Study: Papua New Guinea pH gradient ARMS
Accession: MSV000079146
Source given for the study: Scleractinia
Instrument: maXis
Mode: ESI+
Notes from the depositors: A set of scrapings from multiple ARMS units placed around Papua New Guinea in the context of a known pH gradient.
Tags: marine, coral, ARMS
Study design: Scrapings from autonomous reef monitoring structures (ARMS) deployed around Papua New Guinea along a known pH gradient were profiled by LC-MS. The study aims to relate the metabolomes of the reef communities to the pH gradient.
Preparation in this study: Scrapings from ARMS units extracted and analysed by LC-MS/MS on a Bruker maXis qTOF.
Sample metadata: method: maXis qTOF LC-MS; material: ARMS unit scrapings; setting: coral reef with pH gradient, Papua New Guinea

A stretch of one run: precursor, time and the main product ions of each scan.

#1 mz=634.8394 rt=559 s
m=105.0738 h=6 / m=158.9634 h=26 / m=164.9225 h=6 / m=191.0523 h=8 / m=209.0085 h=7 / m=226.9506 h=100 / m=226.9765 h=9 / m=227.9569 h=7 / m=228.9572 h=8 / m=282.1543 h=7 / m=288.1766 h=11 / m=292.1551 h=9 / m=294.9212 h=7 / m=361.2214 h=7 / m=362.9202 h=8 / m=377.2979 h=8 / m=401.2751 h=8 / m=413.2675 h=8 / m=429.8690 h=7 / m=433.3172 h=8 / m=525.9546 h=7 / m=568.4253 h=21

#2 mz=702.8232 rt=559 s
m=153.0502 h=10 / m=158.9660 h=15 / m=178.0579 h=10 / m=190.0962 h=10 / m=192.1928 h=9 / m=216.9487 h=9 / m=226.9512 h=100 / m=230.9205 h=9 / m=294.9371 h=9 / m=309.1361 h=10 / m=362.9316 h=38 / m=381.2706 h=14 / m=399.2524 h=9 / m=430.9057 h=15 / m=433.3048 h=10 / m=486.2758 h=10 / m=504.3641 h=10 / m=507.3407 h=11 / m=625.2328 h=10 / m=633.4907 h=9 / m=667.4188 h=9 / m=701.1776 h=9

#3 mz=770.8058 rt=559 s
m=107.9720 h=16 / m=200.9443 h=17 / m=200.9553 h=11 / m=204.1544 h=15 / m=217.1627 h=14 / m=226.9530 h=100 / m=227.9545 h=12 / m=362.9308 h=42 / m=362.9894 h=12 / m=366.0944 h=10 / m=378.9155 h=12 / m=393.2958 h=13 / m=411.1906 h=12 / m=430.9107 h=43 / m=432.9113 h=11 / m=450.3000 h=14 / m=486.3460 h=15 / m=491.2697 h=16 / m=499.2817 h=11 / m=540.9027 h=11 / m=566.8910 h=19 / m=703.4560 h=11

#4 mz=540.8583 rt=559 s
m=158.9661 h=13 / m=179.1057 h=12 / m=197.9772 h=10 / m=200.9535 h=100 / m=201.2542 h=11 / m=226.9568 h=24 / m=253.1863 h=12 / m=265.9637 h=12 / m=337.9276 h=10 / m=339.1396 h=13 / m=461.4284 h=12 / m=463.8556 h=16 / m=470.3547 h=17 / m=490.5024 h=10 / m=492.5585 h=10 / m=493.2522 h=11 / m=496.2624 h=11 / m=505.8222 h=16 / m=510.3396 h=13 / m=538.3731 h=16 / m=538.5948 h=14 / m=538.8812 h=33

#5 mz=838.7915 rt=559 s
m=142.0765 h=14 / m=158.9610 h=14 / m=216.9047 h=14 / m=226.9507 h=72 / m=248.2170 h=14 / m=294.9419 h=17 / m=336.9113 h=15 / m=362.9300 h=32 / m=363.9250 h=24 / m=393.2962 h=17 / m=430.9126 h=100 / m=431.8312 h=16 / m=431.9088 h=28 / m=432.8658 h=14 / m=498.8995 h=45 / m=501.8866 h=16 / m=518.2518 h=13 / m=566.8838 h=18 / m=567.9100 h=14 / m=634.8840 h=13 / m=704.8237 h=14 / m=769.4812 h=22

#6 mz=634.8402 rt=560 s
m=158.9631 h=11 / m=159.9645 h=4 / m=193.0734 h=4 / m=226.9513 h=100 / m=227.9468 h=5 / m=249.1484 h=4 / m=263.1603 h=6 / m=294.9357 h=10 / m=295.0885 h=4 / m=303.1667 h=6 / m=327.2311 h=5 / m=362.9280 h=15 / m=379.2088 h=5 / m=430.8999 h=4 / m=434.2112 h=4 / m=454.1670 h=4 / m=551.4161 h=4 / m=567.4360 h=5 / m=568.4331 h=10 / m=569.4296 h=6 / m=597.3385 h=4 / m=614.5283 h=4

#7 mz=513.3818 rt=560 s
m=150.1339 h=69 / m=151.0375 h=48 / m=158.9624 h=100 / m=197.9766 h=48 / m=212.9943 h=40 / m=216.1602 h=57 / m=226.9481 h=57 / m=279.0830 h=38 / m=301.0843 h=47 / m=381.2741 h=57 / m=382.2961 h=43 / m=414.2581 h=37 / m=445.3040 h=40 / m=474.2977 h=58 / m=474.4106 h=33 / m=480.3329 h=61 / m=484.0869 h=23 / m=509.3899 h=73 / m=510.5314 h=58 / m=511.2241 h=50 / m=511.3419 h=67 / m=511.8498 h=49

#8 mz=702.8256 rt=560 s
m=129.9904 h=9 / m=158.9650 h=18 / m=226.9508 h=100 / m=227.9549 h=7 / m=237.0202 h=9 / m=294.9326 h=21 / m=353.2274 h=9 / m=362.9280 h=30 / m=421.2259 h=7 / m=427.8812 h=8 / m=429.2202 h=6 / m=430.3176 h=9 / m=430.9069 h=6 / m=432.9059 h=6 / m=445.1696 h=8 / m=446.8845 h=10 / m=502.8852 h=7 / m=556.8975 h=8 / m=568.4238 h=12 / m=570.4105 h=7 / m=603.3362 h=7 / m=636.4376 h=7

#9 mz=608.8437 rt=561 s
m=158.9579 h=9 / m=200.9516 h=77 / m=201.9503 h=9 / m=226.9525 h=24 / m=244.2533 h=9 / m=265.9670 h=16 / m=268.9480 h=11 / m=268.9825 h=11 / m=310.9153 h=9 / m=336.9249 h=100 / m=385.0482 h=9 / m=388.8653 h=9 / m=403.2817 h=9 / m=404.9145 h=29 / m=406.9308 h=12 / m=421.9165 h=9 / m=463.2500 h=9 / m=473.8324 h=15 / m=521.3170 h=9 / m=577.3951 h=10 / m=582.8659 h=10 / m=606.4667 h=12

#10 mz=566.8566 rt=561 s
m=91.0564 h=10 / m=105.0062 h=10 / m=135.1180 h=8 / m=155.0840 h=8 / m=158.9643 h=32 / m=175.1535 h=8 / m=183.1133 h=11 / m=187.1520 h=8 / m=190.1257 h=8 / m=197.1282 h=18 / m=200.9503 h=8 / m=203.1436 h=11 / m=210.1353 h=13 / m=217.1620 h=9 / m=226.9502 h=100 / m=249.1602 h=13 / m=256.1932 h=8 / m=323.2331 h=10 / m=337.2500 h=8 / m=393.2927 h=10 / m=476.4369 h=8 / m=542.9711 h=8

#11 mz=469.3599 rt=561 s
m=130.9884 h=60 / m=139.0770 h=53 / m=158.9605 h=100 / m=200.9486 h=47 / m=251.1344 h=43 / m=257.1944 h=43 / m=279.8947 h=54 / m=312.1692 h=40 / m=319.1631 h=38 / m=373.2216 h=54 / m=409.0089 h=46 / m=411.2377 h=64 / m=412.2068 h=44 / m=412.3200 h=35 / m=414.8496 h=40 / m=422.3170 h=54 / m=427.2843 h=53 / m=438.2638 h=48 / m=456.3579 h=46 / m=466.5391 h=42 / m=467.3066 h=56 / m=467.7773 h=34

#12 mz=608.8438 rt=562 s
m=107.0863 h=20 / m=200.9527 h=100 / m=201.9559 h=15 / m=226.9450 h=16 / m=227.9565 h=19 / m=275.1900 h=18 / m=317.1078 h=17 / m=336.9259 h=53 / m=337.9265 h=19 / m=371.2480 h=22 / m=402.9259 h=18 / m=404.9132 h=19 / m=430.9287 h=16 / m=435.2692 h=19 / m=447.9114 h=15 / m=516.8868 h=19 / m=527.3646 h=15 / m=534.3154 h=21 / m=537.3974 h=21 / m=540.8863 h=28 / m=591.4286 h=16 / m=606.5275 h=16

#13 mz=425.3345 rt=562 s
m=135.1253 h=86 / m=148.9539 h=59 / m=161.0907 h=47 / m=174.9589 h=72 / m=176.9679 h=75 / m=177.0924 h=100 / m=181.0230 h=49 / m=191.1098 h=59 / m=252.1832 h=55 / m=269.8977 h=64 / m=281.2654 h=45 / m=340.1222 h=78 / m=375.1705 h=58 / m=379.2406 h=67 / m=421.2553 h=43 / m=422.4080 h=39

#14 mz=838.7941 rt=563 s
m=158.9584 h=26 / m=191.0603 h=14 / m=226.9514 h=60 / m=281.9367 h=14 / m=294.9316 h=16 / m=362.9262 h=71 / m=363.9305 h=21 / m=404.9067 h=22 / m=430.9160 h=88 / m=431.9158 h=26 / m=443.2200 h=13 / m=465.3135 h=13 / m=490.9207 h=18 / m=498.9011 h=38 / m=499.9116 h=13 / m=524.2803 h=12 / m=566.8853 h=35 / m=717.6672 h=15 / m=769.4858 h=100 / m=770.4855 h=44 / m=771.4959 h=18 / m=791.4971 h=19

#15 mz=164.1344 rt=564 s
m=80.8721 h=15 / m=105.0595 h=13 / m=106.0635 h=10 / m=120.0771 h=13 / m=121.0872 h=15 / m=132.0821 h=11 / m=134.0971 h=100 / m=135.1039 h=68 / m=135.9618 h=4 / m=136.0616 h=9 / m=146.0993 h=13 / m=148.1123 h=12 / m=149.1207 h=24 / m=150.1295 h=11

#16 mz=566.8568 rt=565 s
m=99.0824 h=11 / m=131.0841 h=9 / m=138.1751 h=9 / m=145.1000 h=9 / m=147.1154 h=13 / m=147.1401 h=10 / m=158.9631 h=39 / m=160.1271 h=9 / m=168.0911 h=10 / m=169.0938 h=10 / m=170.1149 h=9 / m=173.1305 h=14 / m=209.1779 h=10 / m=225.1601 h=17 / m=226.9522 h=100 / m=237.1553 h=21 / m=253.2017 h=12 / m=272.2108 h=9 / m=275.1792 h=9 / m=321.2184 h=10 / m=476.3703 h=17 / m=511.8414 h=9

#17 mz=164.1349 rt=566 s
m=106.0654 h=18 / m=115.0553 h=7 / m=118.0633 h=16 / m=120.0846 h=51 / m=121.0834 h=29 / m=122.0625 h=9 / m=134.0958 h=51 / m=135.1035 h=100 / m=136.1087 h=11 / m=137.1080 h=4 / m=144.9946 h=7 / m=146.0966 h=11 / m=147.0894 h=10 / m=147.1063 h=10 / m=148.0927 h=4 / m=148.1147 h=55 / m=149.1195 h=18 / m=150.1268 h=15 / m=164.1382 h=22

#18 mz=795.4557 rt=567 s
m=158.9653 h=54 / m=200.9613 h=46 / m=226.9538 h=100 / m=336.9213 h=58 / m=341.1237 h=47 / m=351.2509 h=43 / m=362.9278 h=65 / m=378.9176 h=55 / m=404.9053 h=41 / m=418.3383 h=45 / m=430.9364 h=43 / m=456.8464 h=42 / m=460.2685 h=63 / m=465.2432 h=57 / m=491.2534 h=49 / m=499.8978 h=42 / m=545.3257 h=48 / m=608.8669 h=42 / m=620.6998 h=43 / m=661.4189 h=46 / m=726.5369 h=52 / m=793.5423 h=44

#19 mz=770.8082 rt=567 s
m=147.0841 h=7 / m=153.0889 h=7 / m=158.9630 h=15 / m=211.1507 h=8 / m=218.0131 h=8 / m=226.8698 h=9 / m=226.9504 h=100 / m=294.9365 h=12 / m=298.8503 h=7 / m=307.2201 h=7 / m=308.2361 h=8 / m=319.1556 h=8 / m=362.9261 h=62 / m=367.1750 h=13 / m=430.9179 h=38 / m=498.9282 h=9 / m=499.9037 h=10 / m=519.3187 h=8 / m=634.8911 h=7 / m=677.5569 h=7 / m=767.4585 h=10 / m=767.5081 h=9

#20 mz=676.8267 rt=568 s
m=200.9523 h=31 / m=226.9550 h=25 / m=265.9681 h=16 / m=270.9637 h=17 / m=293.0983 h=18 / m=302.3110 h=13 / m=336.9244 h=100 / m=337.9297 h=14 / m=348.2919 h=14 / m=404.9121 h=43 / m=411.1968 h=13 / m=431.9244 h=14 / m=472.9029 h=52 / m=474.9301 h=15 / m=540.8578 h=18 / m=608.8817 h=13 / m=609.8937 h=15 / m=610.3804 h=21 / m=624.5732 h=13 / m=673.4861 h=21 / m=674.4781 h=17 / m=674.5132 h=13

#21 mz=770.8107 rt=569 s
m=129.9811 h=9 / m=158.9621 h=27 / m=185.1369 h=10 / m=226.8757 h=12 / m=226.9518 h=100 / m=227.9532 h=11 / m=228.9488 h=11 / m=249.9370 h=9 / m=251.1435 h=10 / m=294.9379 h=34 / m=305.0577 h=10 / m=351.2658 h=11 / m=354.9007 h=10 / m=362.9272 h=63 / m=363.9292 h=12 / m=393.3080 h=11 / m=411.2734 h=10 / m=430.9110 h=49 / m=465.2096 h=10 / m=498.8946 h=12 / m=657.2745 h=9 / m=729.3019 h=11

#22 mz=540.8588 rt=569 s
m=129.9879 h=18 / m=130.9950 h=13 / m=132.9888 h=22 / m=182.9984 h=15 / m=197.9819 h=17 / m=200.9526 h=100 / m=226.9510 h=21 / m=255.1522 h=14 / m=264.2667 h=16 / m=265.2318 h=18 / m=282.2666 h=17 / m=296.2879 h=28 / m=308.0112 h=15 / m=329.2425 h=17 / m=334.1829 h=16 / m=336.9353 h=14 / m=362.9352 h=17 / m=395.4778 h=14 / m=401.2931 h=17 / m=485.7997 h=20 / m=510.3731 h=20 / m=538.4398 h=17

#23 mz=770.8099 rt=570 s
m=174.9272 h=8 / m=200.9534 h=8 / m=226.9502 h=100 / m=227.9631 h=8 / m=231.0138 h=8 / m=265.9623 h=14 / m=294.9349 h=22 / m=362.9259 h=42 / m=364.9286 h=8 / m=378.3029 h=8 / m=381.2544 h=9 / m=401.9404 h=8 / m=427.3878 h=9 / m=429.3114 h=8 / m=430.9140 h=26 / m=446.9060 h=11 / m=498.9005 h=8 / m=590.3700 h=10 / m=635.2590 h=8 / m=708.5576 h=8 / m=767.4734 h=9 / m=768.5746 h=9

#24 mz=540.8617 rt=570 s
m=123.0385 h=9 / m=142.9315 h=10 / m=158.9630 h=17 / m=173.0738 h=8 / m=174.9535 h=11 / m=200.9518 h=100 / m=226.9526 h=15 / m=243.9427 h=8 / m=264.2611 h=13 / m=265.9757 h=12 / m=266.2838 h=8 / m=266.9467 h=9 / m=278.2859 h=10 / m=326.2099 h=9 / m=341.2497 h=10 / m=378.9206 h=10 / m=471.3168 h=10 / m=474.9011 h=9 / m=526.4603 h=11 / m=537.6105 h=13 / m=539.2545 h=8 / m=539.3515 h=12

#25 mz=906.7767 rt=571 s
m=106.9527 h=15 / m=127.0890 h=14 / m=153.1362 h=12 / m=158.9637 h=14 / m=226.9530 h=14 / m=294.9453 h=12 / m=310.9227 h=14 / m=362.9210 h=100 / m=430.9185 h=100 / m=431.9228 h=30 / m=441.2987 h=14 / m=447.8869 h=12 / m=498.8992 h=37 / m=498.9536 h=11 / m=499.8947 h=19 / m=510.4196 h=14 / m=544.8657 h=14 / m=566.8936 h=19 / m=595.8712 h=14 / m=703.4917 h=11 / m=771.4954 h=20 / m=771.5570 h=13

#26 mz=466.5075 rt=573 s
m=130.1310 h=37 / m=149.1308 h=51 / m=158.9662 h=86 / m=193.0289 h=88 / m=226.9603 h=100 / m=227.9533 h=57 / m=240.2634 h=66 / m=242.2790 h=98 / m=256.3172 h=62 / m=295.1770 h=74 / m=323.1288 h=52 / m=329.2499 h=74 / m=381.1563 h=78 / m=389.2769 h=69 / m=419.8296 h=48 / m=427.3210 h=74 / m=461.8071 h=25 / m=462.6542 h=58 / m=464.2990 h=88 / m=464.5272 h=63

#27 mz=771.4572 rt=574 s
m=90.9767 h=12 / m=158.9631 h=15 / m=215.1490 h=14 / m=226.9501 h=100 / m=227.9551 h=26 / m=242.9145 h=12 / m=247.2076 h=12 / m=294.9357 h=13 / m=295.9402 h=12 / m=324.8951 h=12 / m=362.9256 h=75 / m=363.9221 h=13 / m=364.9362 h=13 / m=430.9121 h=68 / m=431.9149 h=23 / m=493.2604 h=13 / m=494.2456 h=20 / m=498.8895 h=18 / m=519.3194 h=12 / m=611.4731 h=13 / m=692.4598 h=13 / m=704.4358 h=13

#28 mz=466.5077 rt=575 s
m=107.9654 h=82 / m=109.0995 h=76 / m=129.0685 h=88 / m=129.9846 h=88 / m=135.9753 h=70 / m=158.9680 h=84 / m=214.2595 h=64 / m=226.9419 h=55 / m=226.9629 h=64 / m=235.9978 h=61 / m=240.2758 h=48 / m=242.2859 h=82 / m=270.3157 h=64 / m=289.2273 h=70 / m=318.2571 h=85 / m=321.9709 h=54 / m=382.3932 h=51 / m=426.3591 h=100 / m=436.3659 h=55 / m=450.2097 h=66 / m=463.7468 h=85 / m=464.3470 h=54

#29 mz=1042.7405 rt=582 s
m=91.9819 h=17 / m=200.9507 h=20 / m=226.9528 h=100 / m=227.9630 h=21 / m=242.9212 h=14 / m=243.9459 h=17 / m=294.9311 h=18 / m=310.9116 h=18 / m=430.9134 h=23 / m=447.9040 h=20 / m=487.3511 h=16 / m=498.9095 h=35 / m=499.9124 h=15 / m=566.8921 h=38 / m=594.2986 h=17 / m=638.8761 h=20 / m=702.8823 h=25 / m=703.8491 h=20 / m=718.8779 h=19 / m=770.8454 h=20 / m=798.5113 h=18 / m=819.8251 h=22

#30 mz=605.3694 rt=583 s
m=90.9731 h=27 / m=156.0785 h=23 / m=200.9494 h=21 / m=216.9338 h=35 / m=226.9518 h=100 / m=265.9603 h=53 / m=277.1982 h=25 / m=287.2480 h=38 / m=336.9271 h=100 / m=337.1813 h=21 / m=401.9367 h=32 / m=401.9676 h=27 / m=404.9182 h=47 / m=442.2025 h=24 / m=446.8988 h=24 / m=469.4051 h=21 / m=469.9183 h=22 / m=470.3628 h=23 / m=483.2387 h=23 / m=513.9150 h=23 / m=535.3521 h=51 / m=603.3741 h=22
